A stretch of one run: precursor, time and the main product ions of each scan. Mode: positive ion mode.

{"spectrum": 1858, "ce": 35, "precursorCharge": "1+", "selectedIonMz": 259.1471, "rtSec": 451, "mz": [60.9300, 68.0168, 75.0242, 129.8601, 131.0856, 141.1795, 156.1023, 161.0710, 179.0813, 187.0568, 189.0909, 189.9284, 197.0919, 213.1637, 217.1591, 231.1744], "intensity": [35, 35, 34, 37, 42, 33, 80, 49, 52, 35, 45, 38, 55, 43, 100, 51]}

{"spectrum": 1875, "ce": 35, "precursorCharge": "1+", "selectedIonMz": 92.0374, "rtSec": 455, "mz": [52.0190, 65.0267, 66.0219, 92.0374], "intensity": [100, 24, 10, 17]}

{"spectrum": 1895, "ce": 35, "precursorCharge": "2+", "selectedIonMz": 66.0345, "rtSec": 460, "mz": [51.5747, 51.7004, 66.0346, 68.6589, 69.3763, 75.5558, 78.8082, 108.4321], "intensity": [2, 3, 100, 2, 2, 2, 2, 2]}

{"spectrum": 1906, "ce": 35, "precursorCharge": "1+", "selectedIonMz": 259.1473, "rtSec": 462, "mz": [57.0707, 95.0859, 107.0864, 107.9671, 174.0136, 179.0824, 189.1639, 217.1588, 231.1743], "intensity": [25, 20, 19, 20, 100, 21, 19, 42, 23]}

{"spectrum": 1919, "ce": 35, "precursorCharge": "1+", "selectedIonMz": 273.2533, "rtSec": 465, "mz": [62.9825, 78.9776, 79.0721, 89.1194, 106.0417, 128.9536, 147.8433, 148.0346, 215.0659, 228.1965, 248.0442], "intensity": [24, 8, 10, 9, 10, 44, 8, 28, 100, 11, 10]}

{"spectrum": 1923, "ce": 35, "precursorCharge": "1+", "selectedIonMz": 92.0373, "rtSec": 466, "mz": [52.0190, 59.3594, 63.7266, 65.0266, 65.5996, 66.4534, 67.4855, 68.4539, 69.2143, 72.2525, 92.0375], "intensity": [100, 6, 6, 18, 5, 5, 7, 6, 6, 7, 8]}

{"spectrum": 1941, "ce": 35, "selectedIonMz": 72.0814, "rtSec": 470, "mz": [55.0550, 56.0502, 57.0581, 72.0814], "intensity": [18, 1, 6, 100]}

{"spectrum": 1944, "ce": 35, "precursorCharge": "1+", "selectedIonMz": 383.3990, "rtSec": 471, "mz": [62.9825, 128.9537, 148.0345, 154.1206, 156.8712, 177.1750, 193.1338, 224.0204, 270.6978, 287.1483, 313.1744], "intensity": [23, 100, 28, 23, 26, 21, 88, 22, 28, 25, 27]}

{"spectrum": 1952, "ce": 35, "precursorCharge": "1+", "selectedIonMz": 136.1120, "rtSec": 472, "mz": [121.0887, 136.1121], "intensity": [2, 100]}

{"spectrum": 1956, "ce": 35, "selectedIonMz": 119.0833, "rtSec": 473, "mz": [58.0659, 59.0693, 59.0737, 60.0771], "intensity": [55, 69, 62, 100]}

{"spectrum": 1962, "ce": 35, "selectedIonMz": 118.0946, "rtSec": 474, "mz": [58.0659, 59.0737], "intensity": [75, 100]}

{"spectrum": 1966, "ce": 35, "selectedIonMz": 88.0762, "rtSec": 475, "mz": [53.0394, 70.0658, 71.0498, 71.0692, 88.0762], "intensity": [2, 100, 10, 25, 83]}

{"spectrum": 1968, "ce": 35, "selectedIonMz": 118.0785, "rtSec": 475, "mz": [58.0659, 59.0737], "intensity": [71, 100]}

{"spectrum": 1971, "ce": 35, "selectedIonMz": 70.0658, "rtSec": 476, "mz": [53.0394, 68.0502, 70.0658], "intensity": [9, 1, 100]}

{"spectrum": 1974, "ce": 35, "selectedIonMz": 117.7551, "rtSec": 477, "mz": [58.0659, 59.0737], "intensity": [77, 100]}

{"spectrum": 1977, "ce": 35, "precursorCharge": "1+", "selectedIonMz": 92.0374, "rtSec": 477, "mz": [52.0190, 65.0267, 66.0219, 72.0982, 73.9930, 92.0374], "intensity": [100, 20, 9, 7, 7, 8]}

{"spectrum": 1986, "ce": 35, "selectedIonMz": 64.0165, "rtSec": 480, "mz": [52.8042, 53.5135, 58.1936, 61.6951, 61.7990, 64.0188], "intensity": [84, 91, 79, 94, 100, 93]}

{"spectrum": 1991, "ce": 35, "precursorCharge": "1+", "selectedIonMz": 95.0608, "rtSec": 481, "mz": [53.9982, 54.0346, 67.0550, 68.0502, 72.0285, 95.0609], "intensity": [9, 20, 8, 15, 17, 100]}

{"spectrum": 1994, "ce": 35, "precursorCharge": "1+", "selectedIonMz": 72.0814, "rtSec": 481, "mz": [53.0394, 55.0550, 56.0502, 57.0581, 72.0815], "intensity": [1, 21, 1, 7, 100]}

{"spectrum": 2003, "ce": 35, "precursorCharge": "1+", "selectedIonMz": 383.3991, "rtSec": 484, "mz": [57.0680, 78.9913, 96.0761, 123.9704, 128.9534, 193.1335, 232.0043, 342.3638, 342.9188], "intensity": [21, 21, 22, 22, 50, 100, 27, 22, 22]}

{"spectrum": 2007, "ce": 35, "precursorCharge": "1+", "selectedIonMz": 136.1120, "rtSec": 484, "mz": [121.0888, 136.1121], "intensity": [2, 100]}

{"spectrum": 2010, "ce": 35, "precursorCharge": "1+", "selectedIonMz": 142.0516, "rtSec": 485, "mz": [83.9004, 96.0527, 96.0559, 96.0810, 98.0799, 130.8887], "intensity": [68, 100, 86, 83, 96, 70]}

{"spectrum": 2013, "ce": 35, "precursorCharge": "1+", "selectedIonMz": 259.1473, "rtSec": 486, "mz": [57.0707, 65.0593, 69.0705, 107.9671, 126.8424, 130.0861, 133.1016, 156.0526, 174.0139, 175.1118, 179.8647, 203.1068, 213.1638, 217.1586, 219.0861, 219.0987, 231.1740], "intensity": [7, 6, 5, 9, 6, 6, 7, 6, 100, 7, 7, 6, 6, 15, 18, 11, 10]}

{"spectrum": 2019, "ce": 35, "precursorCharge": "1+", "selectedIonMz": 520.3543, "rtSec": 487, "mz": [87.0068, 108.9906, 185.1404, 197.1254, 220.8830, 236.1183, 251.0467, 298.7552, 307.1101, 310.1404, 313.9713, 363.1718, 419.2358, 425.4250, 459.7375, 475.2979], "intensity": [24, 28, 25, 23, 100, 24, 64, 22, 57, 24, 30, 64, 59, 25, 26, 45]}

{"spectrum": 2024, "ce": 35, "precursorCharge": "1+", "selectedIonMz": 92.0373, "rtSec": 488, "mz": [52.0190, 65.0267, 73.9624, 74.0606, 92.0372], "intensity": [100, 21, 6, 7, 11]}

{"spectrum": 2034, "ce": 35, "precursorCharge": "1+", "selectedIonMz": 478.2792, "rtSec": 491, "mz": [59.0358, 63.8882, 69.9300, 128.9535, 139.0370, 247.0793, 325.6606, 366.2312, 378.8507, 478.2801], "intensity": [24, 25, 26, 41, 28, 31, 29, 35, 28, 100]}

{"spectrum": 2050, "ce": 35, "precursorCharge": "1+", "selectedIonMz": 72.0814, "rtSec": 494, "mz": [53.0393, 55.0550, 56.0502, 57.0581, 72.0815], "intensity": [1, 21, 1, 7, 100]}

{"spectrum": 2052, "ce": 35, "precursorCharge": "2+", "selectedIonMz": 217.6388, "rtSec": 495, "mz": [66.4817, 66.5104, 86.3182, 92.6277, 96.0531, 123.6404, 142.9965, 143.9997, 144.9151, 155.0704, 158.1172, 159.0652, 161.0262, 161.0961, 226.8964, 262.8990, 350.9256, 380.8174], "intensity": [35, 36, 33, 33, 42, 40, 67, 100, 34, 72, 38, 64, 44, 50, 37, 34, 42, 36]}

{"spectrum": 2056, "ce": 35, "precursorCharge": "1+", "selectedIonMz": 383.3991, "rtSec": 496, "mz": [50.0798, 67.0997, 127.0381, 128.9536, 149.9995, 193.1336, 215.0718, 239.8633, 270.9693, 297.9754, 313.1750, 365.2065], "intensity": [7, 9, 8, 23, 9, 32, 100, 9, 8, 14, 10, 11]}

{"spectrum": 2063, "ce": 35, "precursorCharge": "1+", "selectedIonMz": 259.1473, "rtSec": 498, "mz": [58.9483, 78.9042, 93.0334, 101.1234, 107.9670, 174.0137, 175.8181, 189.1268, 189.1638, 213.1631, 217.1588, 231.1739], "intensity": [8, 9, 9, 8, 13, 100, 9, 10, 14, 9, 15, 18]}

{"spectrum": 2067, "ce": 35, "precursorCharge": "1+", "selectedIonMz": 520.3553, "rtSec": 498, "mz": [66.0949, 128.9535, 138.8780, 138.9702, 197.2159, 220.8790, 251.0466, 281.9562, 283.1830, 307.1090, 363.1714, 364.6634, 366.3814, 475.2966, 499.0745], "intensity": [33, 69, 29, 30, 41, 100, 59, 36, 36, 55, 51, 35, 32, 43, 36]}

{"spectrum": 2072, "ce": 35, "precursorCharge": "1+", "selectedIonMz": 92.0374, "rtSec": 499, "mz": [52.0190, 65.0267, 86.9032, 92.0374], "intensity": [100, 18, 6, 16]}

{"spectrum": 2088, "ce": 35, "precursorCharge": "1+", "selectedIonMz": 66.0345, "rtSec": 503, "mz": [63.8341, 66.0346], "intensity": [3, 100]}

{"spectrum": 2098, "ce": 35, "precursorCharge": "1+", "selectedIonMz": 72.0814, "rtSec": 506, "mz": [53.0393, 55.0550, 56.0502, 57.0581, 72.0814], "intensity": [1, 22, 1, 8, 100]}

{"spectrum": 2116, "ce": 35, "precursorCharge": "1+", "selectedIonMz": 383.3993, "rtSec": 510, "mz": [53.0203, 71.9027, 105.9168, 123.1261, 128.9534, 133.1102, 165.1384, 193.1336, 193.8416, 245.0792, 272.2837, 293.8400, 313.1753, 364.8678], "intensity": [32, 34, 32, 35, 80, 37, 40, 100, 34, 30, 34, 33, 37, 42]}

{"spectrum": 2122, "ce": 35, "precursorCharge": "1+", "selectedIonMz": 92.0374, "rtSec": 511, "mz": [52.0190, 65.0268, 74.0606, 78.9814, 92.0376], "intensity": [100, 13, 8, 7, 20]}

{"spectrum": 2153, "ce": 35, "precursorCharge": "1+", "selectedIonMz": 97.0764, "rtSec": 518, "mz": [56.0502, 56.9656, 69.0454, 70.0658, 97.0765], "intensity": [2, 3, 1, 5, 100]}

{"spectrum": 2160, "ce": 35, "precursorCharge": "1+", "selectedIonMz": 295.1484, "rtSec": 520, "mz": [84.9910, 127.0727, 128.9535, 139.0726, 151.0726, 157.0836, 169.0834, 178.2235, 206.7838, 207.2598, 226.8938, 241.7255, 252.0249], "intensity": [8, 80, 54, 100, 51, 28, 27, 10, 10, 9, 10, 11, 10]}

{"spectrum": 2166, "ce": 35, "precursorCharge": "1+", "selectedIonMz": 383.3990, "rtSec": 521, "mz": [63.8908, 63.9494, 63.9908, 128.9536, 193.1338, 293.3296, 312.7133, 313.1765], "intensity": [23, 25, 23, 52, 100, 26, 25, 30]}

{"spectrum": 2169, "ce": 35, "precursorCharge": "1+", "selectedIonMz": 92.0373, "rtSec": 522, "mz": [52.0190, 65.0267, 83.9079, 92.0374], "intensity": [100, 23, 6, 16]}

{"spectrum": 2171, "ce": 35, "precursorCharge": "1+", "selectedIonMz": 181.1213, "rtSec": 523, "mz": [73.0484, 89.0554, 134.0999, 134.1127, 134.9989, 136.0637, 153.0094, 158.0149, 163.0979, 176.0254, 181.1214], "intensity": [2, 31, 3, 12, 8, 10, 10, 4, 100, 6, 15]}

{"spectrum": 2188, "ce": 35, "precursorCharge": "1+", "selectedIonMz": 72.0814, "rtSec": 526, "mz": [53.0394, 55.0550, 56.0502, 57.0581, 72.0814], "intensity": [1, 23, 1, 8, 100]}

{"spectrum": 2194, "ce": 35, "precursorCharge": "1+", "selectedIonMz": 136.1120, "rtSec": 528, "mz": [121.0888, 136.1121], "intensity": [2, 100]}

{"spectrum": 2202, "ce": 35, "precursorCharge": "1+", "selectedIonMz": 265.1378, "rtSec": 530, "mz": [113.8891, 127.0728, 128.9537, 136.9499, 139.0727, 162.9292, 180.9396, 226.8950, 257.9204], "intensity": [2, 100, 2, 3, 82, 5, 3, 2, 2]}

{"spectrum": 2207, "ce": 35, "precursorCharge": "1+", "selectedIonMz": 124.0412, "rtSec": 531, "mz": [63.9012, 82.9287, 83.0150, 83.0612, 92.0779, 100.0248, 100.9391, 100.9884, 101.0254, 118.0353, 119.0356, 124.0399], "intensity": [4, 7, 8, 4, 3, 22, 5, 4, 100, 15, 66, 20]}

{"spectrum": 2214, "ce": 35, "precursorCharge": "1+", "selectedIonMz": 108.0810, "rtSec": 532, "mz": [89.9505, 108.0811], "intensity": [1, 100]}

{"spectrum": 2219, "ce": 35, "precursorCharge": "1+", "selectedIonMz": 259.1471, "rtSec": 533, "mz": [63.9418, 82.9954, 110.9230, 188.0229, 212.8919, 212.9763, 215.1484, 217.1584, 230.9025, 231.1742, 235.9919], "intensity": [10, 10, 10, 12, 40, 14, 100, 33, 46, 20, 13]}

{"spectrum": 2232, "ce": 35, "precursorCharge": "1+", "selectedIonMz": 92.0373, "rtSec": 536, "mz": [52.0190, 55.0806, 63.9025, 63.9790, 65.0267, 66.0219, 72.9271, 84.0735, 92.0374], "intensity": [100, 6, 6, 7, 16, 8, 6, 6, 10]}

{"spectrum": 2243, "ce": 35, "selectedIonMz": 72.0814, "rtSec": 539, "mz": [55.0550, 56.0502, 57.0581, 72.0815], "intensity": [19, 1, 7, 100]}

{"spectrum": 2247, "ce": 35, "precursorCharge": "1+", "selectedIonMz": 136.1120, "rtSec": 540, "mz": [121.0889, 136.1121], "intensity": [2, 100]}

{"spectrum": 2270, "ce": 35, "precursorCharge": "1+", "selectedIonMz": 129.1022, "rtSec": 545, "mz": [112.0998, 129.1023], "intensity": [53, 100]}

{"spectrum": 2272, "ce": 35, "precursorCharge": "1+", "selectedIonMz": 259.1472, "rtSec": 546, "mz": [53.0043, 56.9128, 57.0706, 95.0861, 119.1336, 130.0864, 212.8919, 217.1582, 220.1311, 230.9030, 231.1745], "intensity": [28, 25, 32, 27, 27, 29, 32, 81, 100, 53, 58]}

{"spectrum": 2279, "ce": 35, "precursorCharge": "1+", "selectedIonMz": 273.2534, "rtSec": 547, "mz": [186.9184, 227.0726, 228.1960, 229.8152], "intensity": [69, 78, 100, 73]}

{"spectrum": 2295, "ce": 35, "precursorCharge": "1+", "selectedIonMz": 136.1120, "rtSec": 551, "mz": [121.0888, 136.1121], "intensity": [2, 100]}

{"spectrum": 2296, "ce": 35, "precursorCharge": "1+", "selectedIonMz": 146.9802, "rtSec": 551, "mz": [64.9280, 123.9645, 146.9803], "intensity": [16, 100, 16]}

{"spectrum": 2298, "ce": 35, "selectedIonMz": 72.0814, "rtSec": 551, "mz": [55.0550, 56.0502, 57.0581, 72.0815], "intensity": [24, 1, 8, 100]}

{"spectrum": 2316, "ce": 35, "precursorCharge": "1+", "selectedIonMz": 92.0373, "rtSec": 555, "mz": [51.8977, 52.0190, 65.0267, 66.0220, 92.0374], "intensity": [8, 100, 26, 11, 11]}

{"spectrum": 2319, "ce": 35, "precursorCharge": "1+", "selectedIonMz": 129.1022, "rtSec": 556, "mz": [112.0998, 129.1023], "intensity": [53, 100]}

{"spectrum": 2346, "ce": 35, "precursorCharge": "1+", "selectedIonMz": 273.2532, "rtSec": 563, "mz": [61.0419, 81.9568, 101.9388, 239.0934, 240.1925, 254.0173], "intensity": [75, 81, 99, 83, 100, 91]}

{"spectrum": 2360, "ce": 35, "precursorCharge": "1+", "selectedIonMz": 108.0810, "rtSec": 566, "mz": [67.0548, 108.0811], "intensity": [1, 100]}

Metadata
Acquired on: Q Exactive
This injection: setting: Puget Sound seawater, 8 m depth, summer; dose: 90 nM; latitude and longitude as deposited: 48.15 N, 123.01 W; treatment: 13C7,15N-labelled homarine; time: 6 hours; method: HILIC positive mode DDA; material: marine particulate matter on filter
Title: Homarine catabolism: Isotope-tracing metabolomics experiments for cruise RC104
